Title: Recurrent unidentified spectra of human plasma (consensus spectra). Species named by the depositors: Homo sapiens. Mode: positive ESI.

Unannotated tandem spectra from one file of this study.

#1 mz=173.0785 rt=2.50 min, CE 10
m/z	Abundance
173.079	1000
149.940	16
131.930	6

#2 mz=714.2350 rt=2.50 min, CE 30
m/z	Abundance
623.014	51
594.263	25
578.154	24
527.009	96
385.084	106
384.927	22
345.964	20
340.087	115
294.081	192
239.024	46
221.013	46
211.054	100
210.050	1000
193.019	305
188.068	28
175.008	404
164.921	27
117.988	35

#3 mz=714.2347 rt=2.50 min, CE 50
m/z	Abundance
453.964	40
435.954	55
419.934	28
397.951	62
379.941	58
345.965	50
327.870	41
254.910	40
238.016	86
222.021	50
216.907	33
211.054	77
210.050	715
206.998	53
194.021	30
193.019	773
176.017	130
175.008	1000
166.008	86
164.921	160
120.081	90
117.988	48

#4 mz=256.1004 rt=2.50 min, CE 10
m/z	Abundance
256.100	1000
247.095	49
242.103	15
233.098	12
195.088	157
178.061	23
171.063	58
170.060	583
167.093	13
148.060	95
130.050	27
110.071	41
102.055	64
84.044	17

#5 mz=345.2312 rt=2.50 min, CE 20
m/z	Abundance
345.231	1000
337.219	46
336.718	110
336.226	56
323.711	23
314.705	10
300.201	37
299.700	120
278.179	93
269.173	20
264.964	12
255.015	10
251.173	44
232.165	14
215.139	74
197.128	18
189.123	12
184.120	7
172.097	115
154.086	46
135.113	61
118.086	24

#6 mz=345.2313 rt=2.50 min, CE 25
m/z	Abundance
345.231	1000
337.219	95
336.718	234
336.226	109
314.705	70
300.201	143
299.700	545
290.694	95
278.179	536
269.173	308
251.173	255
232.165	88
215.139	493
214.155	84
197.128	235
184.121	93
172.097	710
171.113	107
155.090	66
154.086	682
135.113	285
118.086	198

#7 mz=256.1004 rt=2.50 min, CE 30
m/z	Abundance
222.102	33
199.087	32
196.097	65
195.087	90
193.072	185
178.061	95
171.063	97
170.060	1000
169.078	42
167.093	152
150.066	50
148.073	42
144.081	218
143.073	40
142.065	55
130.050	91
122.071	126
120.081	87
110.071	496
102.055	130
88.076	45
84.044	326

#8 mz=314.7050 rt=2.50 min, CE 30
m/z	Abundance
306.693	62
306.191	228
305.699	30
297.689	28
297.186	168
288.194	42
270.181	60
243.162	180
242.168	47
234.146	229
221.139	156
214.155	52
197.128	339
196.144	158
184.121	35
172.097	128
171.113	140
155.089	67
154.086	1000
153.102	78
110.096	44
102.091	38

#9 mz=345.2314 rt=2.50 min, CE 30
m/z	Abundance
345.232	35
300.201	33
299.700	114
290.694	39
278.178	140
269.173	215
251.173	77
232.166	43
215.139	326
214.155	106
197.128	256
196.144	78
184.120	242
172.097	500
171.113	125
155.089	66
154.086	1000
153.102	42
135.113	121
118.086	172
110.096	33
102.091	40

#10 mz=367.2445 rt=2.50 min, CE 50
m/z	Abundance
270.181	23
215.139	95
198.132	29
197.129	315
196.145	84
172.097	41
171.113	46
155.089	71
154.086	1000
153.102	47
144.102	22
126.091	53
118.086	70
110.096	101
110.060	43
82.065	38

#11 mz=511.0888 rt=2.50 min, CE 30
m/z	Abundance
347.012	39
346.009	351
345.975	41
303.021	71
302.018	1000
276.039	64
261.016	33
259.032	41
258.028	731
243.005	44
230.033	31
229.997	35
217.025	21
214.038	61
210.049	93
188.066	20
186.043	53
172.027	26
166.085	381
120.079	302
112.098	131

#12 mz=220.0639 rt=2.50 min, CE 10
m/z	Abundance
220.064	1000
204.065	41
203.037	142
202.986	50
202.895	36
202.053	38
202.039	33
201.955	53
201.865	37
193.018	64
193.002	28
192.959	29
177.967	38
176.016	65
175.008	150
173.071	44
156.048	249
146.060	39
145.122	33
132.987	62
90.977	57
89.060	70

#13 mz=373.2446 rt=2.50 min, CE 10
m/z	Abundance
373.245	1000
372.753	13

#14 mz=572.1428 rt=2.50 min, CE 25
m/z	Abundance
572.138	1000
481.083	49
443.078	11
425.072	24
408.069	86
407.066	318
363.071	50
362.069	93
259.998	18
243.998	80
242.995	464
210.050	80
188.068	41

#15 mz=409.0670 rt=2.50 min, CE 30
m/z	Abundance
409.068	148
407.051	35
336.050	63
279.025	48
262.998	54
261.998	741
261.001	83
259.998	84
245.007	47
244.995	314
243.988	1000
242.995	36
240.054	37
222.044	70
215.993	62
210.050	41
199.998	49
197.982	193
170.944	158
169.960	761
152.933	49
120.081	74

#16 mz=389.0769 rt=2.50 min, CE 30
m/z	Abundance
299.021	53
273.039	218
269.090	61
255.029	1000
242.995	102
237.018	129
227.034	101
225.009	445
224.017	63
224.001	100
223.014	63
210.050	54
198.022	260
197.959	71
196.006	166
181.020	108
180.011	148
179.948	78
120.981	53
120.081	66
102.970	83
84.960	281

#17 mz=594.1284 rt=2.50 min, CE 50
m/z	Abundance
244.002	23
211.052	47
210.048	1000
117.985	31

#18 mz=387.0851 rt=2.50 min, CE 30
m/z	Abundance
255.004	28
241.025	63
240.016	51
239.020	35
238.016	40
224.018	50
223.014	1000
222.044	45
222.006	212
196.027	507
194.011	341
179.024	246
179.000	92
178.016	401
177.008	107
176.016	76
176.001	154
175.008	36
147.978	46
120.081	79
109.065	45
97.065	47

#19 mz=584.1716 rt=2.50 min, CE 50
m/z	Abundance
211.053	48
210.049	1000
110.070	59

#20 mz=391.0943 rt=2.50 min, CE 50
m/z	Abundance
300.039	713
244.025	807
233.044	311
227.005	399
226.012	168
214.989	259
198.003	625
196.005	231
181.000	742
180.006	206
179.003	288
170.992	384
169.972	224
150.006	234
149.022	772
143.048	193
132.002	298
120.079	1000
118.064	229
114.966	186
96.956	785
56.963	571

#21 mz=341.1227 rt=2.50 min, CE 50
m/z	Abundance
194.021	149
193.018	592
192.010	121
181.073	129
176.010	179
175.008	1000
167.010	149
166.007	839
164.999	222
159.091	128
155.042	506
149.004	269
138.016	195
120.080	422
110.071	333
71.085	129
69.069	148
67.054	130
57.069	403
56.964	362
55.934	203
55.054	192

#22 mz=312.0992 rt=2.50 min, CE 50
m/z	Abundance
238.062	83
225.030	219
207.043	281
192.910	75
192.020	63
182.926	66
178.988	342
166.999	58
120.080	420
110.070	1000
102.969	70
95.059	144
93.069	77
91.053	177
84.959	217
83.059	130
81.069	61
69.069	135
67.053	68
57.069	123
56.964	393
55.053	146

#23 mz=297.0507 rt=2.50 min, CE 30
m/z	Abundance
273.039	199
255.029	899
245.044	114
245.007	69
237.018	124
227.034	359
226.004	113
181.013	67
163.003	310
152.058	92
144.992	89
140.034	107
136.039	60
135.008	135
121.084	111
120.981	226
120.081	196
116.997	75
102.970	343
98.987	52
84.960	1000
81.070	53

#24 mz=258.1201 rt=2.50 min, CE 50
m/z	Abundance
152.082	591
135.055	187
125.000	314
120.081	462
114.066	321
110.035	511
109.076	366
108.045	265
104.107	401
103.054	166
101.060	683
86.097	344
83.049	192
82.065	769
73.065	220
72.081	189
71.024	194
61.040	1000
59.049	408
57.070	160
57.034	222
55.055	687

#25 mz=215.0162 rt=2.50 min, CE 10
m/z	Abundance
215.016	1000
197.985	5
193.002	10
191.972	5

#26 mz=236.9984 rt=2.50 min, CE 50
m/z	Abundance
192.010	377
166.008	135
165.000	455
149.005	599
146.060	236
120.081	867
118.065	168
105.070	136
103.054	214
102.970	137
93.070	141
91.054	518
90.948	139
84.960	409
79.054	153
72.937	167
70.065	178
67.054	171
62.982	1000
56.965	508
55.935	284
55.054	209

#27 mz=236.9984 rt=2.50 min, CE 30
m/z	Abundance
202.050	50
192.011	72
178.050	66
176.070	51
176.016	467
175.008	44
174.055	51
165.000	60
162.055	71
156.987	70
149.005	212
147.003	66
146.060	42
132.987	1000
131.008	48
120.081	132
103.013	453
84.960	127
72.081	41
69.070	41
62.982	343
56.965	41

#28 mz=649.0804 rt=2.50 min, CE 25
m/z	Abundance
640.104	85
622.093	338
521.030	245
493.036	97
457.915	134
442.028	342
441.016	116
440.012	615
424.017	274
406.007	97
390.012	110
344.006	436
340.083	112
339.079	1000
332.962	196
306.960	122
210.050	272
192.011	107
188.068	98
176.016	132
166.086	296
120.081	515

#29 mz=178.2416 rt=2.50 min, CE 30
m/z	Abundance
176.038	50
167.038	100
160.075	58
151.087	51
150.091	82
150.066	109
149.027	99
136.076	87
133.076	95
132.969	282
132.081	332
122.060	50
118.065	73
117.057	48
116.975	110
105.070	118
91.054	80
81.053	95
80.049	155
72.961	53
56.965	1000
55.934	58

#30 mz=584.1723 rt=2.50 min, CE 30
m/z	Abundance
211.052	45
210.049	1000

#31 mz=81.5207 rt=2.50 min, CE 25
m/z	Abundance
79.054	52
67.042	40
56.965	1000
55.054	147
54.034	38
53.039	143

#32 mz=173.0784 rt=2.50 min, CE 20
m/z	Abundance
173.079	1000
167.951	5
150.014	6
149.961	6
149.940	51
148.977	12
131.974	6
131.930	19
128.107	8
126.128	15
126.091	12
90.903	10
84.960	6
56.965	5

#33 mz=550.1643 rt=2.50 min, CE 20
m/z	Abundance
386.087	186
385.084	1000
367.073	28
341.089	232
340.086	399
339.078	24
295.084	131
294.081	294
264.054	22
239.023	34
221.013	58
210.049	57
203.002	26
194.021	32
193.018	196
176.010	63
175.007	444
166.085	29

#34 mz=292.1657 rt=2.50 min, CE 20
m/z	Abundance
292.165	1000
275.200	14
255.141	25
238.889	30
232.928	14
220.906	9
219.967	44
214.918	11
207.054	16
201.956	30
197.129	20
192.024	23
189.044	32
173.100	19
172.097	474
154.086	117
122.079	14
121.076	423
102.091	15

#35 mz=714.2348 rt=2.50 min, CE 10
m/z	Abundance
550.159	162
549.156	924
340.087	114
226.024	21
211.054	103
210.050	1000
188.069	78
178.231	23
117.988	29

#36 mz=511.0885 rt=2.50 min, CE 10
m/z	Abundance
511.090	188
347.011	75
346.008	1000
302.018	21
210.048	25
188.066	21
166.084	115
120.079	23

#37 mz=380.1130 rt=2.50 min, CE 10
m/z	Abundance
380.113	1000
375.987	63
375.956	32
361.947	16
361.143	10
358.019	10
357.975	26
357.946	26
357.209	25
356.895	13
356.858	32
356.196	12
344.014	9
339.183	13
338.888	24
336.092	31
287.236	9
251.054	14
233.044	138
215.033	32
210.049	9
166.085	27

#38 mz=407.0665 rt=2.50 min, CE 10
m/z	Abundance
407.066	1000
407.014	7
406.073	10

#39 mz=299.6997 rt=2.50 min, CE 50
m/z	Abundance
239.187	22
214.155	61
197.128	136
196.145	254
184.121	70
175.115	78
172.097	90
171.113	121
155.090	63
154.086	1000
153.102	383
136.076	26
126.091	101
110.096	79
110.060	100
99.068	34
83.049	28
82.065	113
81.070	24
70.065	30
62.060	24
55.054	36

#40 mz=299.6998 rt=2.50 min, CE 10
m/z	Abundance
299.700	1000
290.694	15
281.248	5
269.174	9
172.097	8

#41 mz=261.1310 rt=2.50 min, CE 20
m/z	Abundance
261.131	1000
238.016	7
237.908	9
220.997	6
219.018	8
193.002	7
191.023	6
177.007	8
176.016	12
174.991	6
135.002	6
120.080	6
86.096	7
84.959	6
80.948	13

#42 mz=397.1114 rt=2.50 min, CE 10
m/z	Abundance
397.111	1000
211.053	32
210.050	649

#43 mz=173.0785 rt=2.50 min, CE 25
m/z	Abundance
173.079	1000
154.086	25
149.961	21
149.940	119
148.977	45
146.060	26
131.974	20
131.930	32
128.107	40
128.071	20
126.128	75
126.091	66
125.961	23
122.019	23
112.076	38
90.948	28
90.903	64
84.960	36
84.081	62
72.081	33
70.065	46
56.965	45

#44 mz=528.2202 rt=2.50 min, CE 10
m/z	Abundance
528.220	1000
381.167	8
285.119	45
166.086	6

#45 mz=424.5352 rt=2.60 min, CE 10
m/z	Abundance
420.202	54
419.199	140
418.865	328
383.686	91
383.185	260
355.677	66
355.176	333
354.674	1000
353.669	69
346.663	146
346.161	420
341.178	65
340.677	199
337.156	54
319.657	66
319.156	233
318.150	708
309.144	90
305.158	95
283.133	109
264.101	59
133.060	159

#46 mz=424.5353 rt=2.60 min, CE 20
m/z	Abundance
420.202	278
354.675	225
351.177	229
346.161	217
340.677	370
332.164	278
319.156	396
318.150	1000
309.145	701
305.159	828
297.147	165
283.133	155
264.101	151
186.123	278
143.081	172
133.060	854
129.065	526
115.086	186
110.071	220
101.070	270
88.039	300
87.055	374

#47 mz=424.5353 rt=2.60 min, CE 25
m/z	Abundance
420.202	375
353.156	190
351.177	484
333.167	225
318.150	340
309.145	341
305.159	515
301.162	250
275.124	167
264.101	181
225.098	222
186.124	349
143.081	202
133.060	1000
129.065	707
115.086	314
110.071	667
101.071	396
88.039	473
87.055	551
75.055	170
72.080	184

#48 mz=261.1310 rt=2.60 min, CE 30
m/z	Abundance
261.131	1000
237.908	17
193.018	13
177.007	17
176.016	81
175.008	23
161.012	12
149.005	15
134.996	16
120.981	16
120.081	24
116.986	13
102.970	22
98.975	11
86.096	21
85.028	16
84.960	71
84.081	14
84.044	12
80.948	18
72.081	13
56.965	36

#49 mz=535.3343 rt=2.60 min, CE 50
m/z	Abundance
245.150	63
173.100	44
172.097	1000
155.090	38
154.086	792
126.091	24
110.060	24

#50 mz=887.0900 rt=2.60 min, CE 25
m/z	Abundance
887.090	1000
882.088	35
881.752	135
881.419	105
881.088	57
849.415	29
849.080	27
848.747	52
816.046	21
809.946	37
806.736	21
806.403	53
806.068	93
805.735	68
782.389	41
629.334	25
460.167	30
373.134	32
316.113	36
245.076	125
217.081	60
80.947	42

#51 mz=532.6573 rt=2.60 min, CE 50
m/z	Abundance
253.092	96
245.076	88
225.097	63
217.081	342
215.138	110
199.070	107
189.085	59
181.059	230
172.059	59
157.059	63
154.048	74
129.101	117
112.085	61
110.070	1000
102.053	348
99.054	58
98.022	57
88.038	187
84.079	76
84.043	352
70.063	268
60.043	96

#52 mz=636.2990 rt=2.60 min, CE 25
m/z	Abundance
636.299	1000
628.288	113
627.787	217
627.294	101
618.781	48
584.270	47
570.272	39
564.256	53
530.745	51
530.244	239
529.743	557
521.234	70
520.738	95
509.246	55
491.236	66
438.209	113
351.177	301
333.166	137
225.097	81
214.118	57
186.123	169
110.070	197

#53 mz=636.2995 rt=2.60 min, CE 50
m/z	Abundance
333.166	34
284.135	46
227.113	40
225.097	62
219.123	78
216.097	53
200.102	33
186.123	67
179.092	29
169.096	36
152.081	38
141.101	56
129.065	33
127.086	49
115.086	44
112.086	44
111.074	35
110.070	1000
93.044	38
83.059	52
72.080	132
70.064	73

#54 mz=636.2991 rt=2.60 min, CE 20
m/z	Abundance
636.299	1000
628.787	13
628.287	34
627.787	70
627.294	27
618.782	9
570.272	14
566.268	12
564.255	20
530.244	46
529.743	108
509.246	30
491.235	17
438.209	34
352.180	10
351.177	82
333.166	22
225.098	9
214.118	21
210.049	12
186.123	29
110.070	19

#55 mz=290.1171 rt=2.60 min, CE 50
m/z	Abundance
200.085	698
185.061	164
168.059	52
166.990	59
157.006	45
143.027	51
142.019	66
141.011	1000
129.011	77
125.016	81
113.106	68
109.039	56
108.031	47
97.039	150
93.044	47
86.005	61
83.989	130
67.041	85
60.080	236
59.072	245
58.064	528
56.964	69

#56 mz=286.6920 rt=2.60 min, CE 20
m/z	Abundance
286.692	100
278.177	119
269.173	224
257.197	44
214.155	1000
206.143	395
205.150	159
197.128	20
196.145	36
189.124	41
184.121	69
172.097	65
171.113	125
154.086	131

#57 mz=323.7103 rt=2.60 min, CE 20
m/z	Abundance
323.710	1000
315.699	35
315.196	127
314.705	54
305.218	44
288.192	49
262.176	152
252.167	42
251.173	23
245.150	32
214.155	38
197.128	45
196.144	23
189.124	57
173.100	28
172.116	61
172.097	485
171.113	938
155.090	28
154.086	394
153.102	58
118.086	28

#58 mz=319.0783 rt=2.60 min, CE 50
m/z	Abundance
199.067	95
198.058	296
188.074	30
170.064	40
154.069	149
153.056	36
152.053	1000
142.069	29
126.037	73
125.042	38
120.081	35
119.073	32
118.065	49
110.072	75
99.026	38
91.054	34
86.097	35
86.006	30
84.081	191
84.045	34
67.054	39
56.965	163

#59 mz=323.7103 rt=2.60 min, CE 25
m/z	Abundance
323.710	136
315.197	45
305.218	109
288.192	126
270.181	46
262.176	156
252.167	35
245.149	60
232.165	28
221.139	30
214.155	99
197.128	139
196.144	85
189.123	43
173.100	37
172.097	594
171.113	1000
170.081	27
155.089	59
154.086	897
153.102	98
118.086	90

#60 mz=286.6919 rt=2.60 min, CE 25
m/z	Abundance
274.224	35
269.173	132
257.197	227
256.213	46
239.187	112
231.182	27
214.155	754
213.171	28
206.143	1000
205.150	317
197.129	140
196.145	166
189.124	63
184.121	230
172.097	189
171.113	358
155.090	47
154.086	696
153.102	70
129.055	28
111.044	46
101.060	51

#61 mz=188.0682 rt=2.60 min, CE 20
m/z	Abundance
188.069	1000
172.097	69
171.113	147
170.081	81
166.008	86
162.070	44
160.076	32
154.086	108
146.060	221
145.101	39
144.081	60
142.122	46
142.086	35
131.085	31
128.070	36
119.975	55
113.964	84
100.112	31
97.991	30
88.021	31
84.960	39
56.965	82

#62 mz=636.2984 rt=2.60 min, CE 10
m/z	Abundance
636.299	1000
635.294	18

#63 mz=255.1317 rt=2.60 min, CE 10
m/z	Abundance
255.132	1000
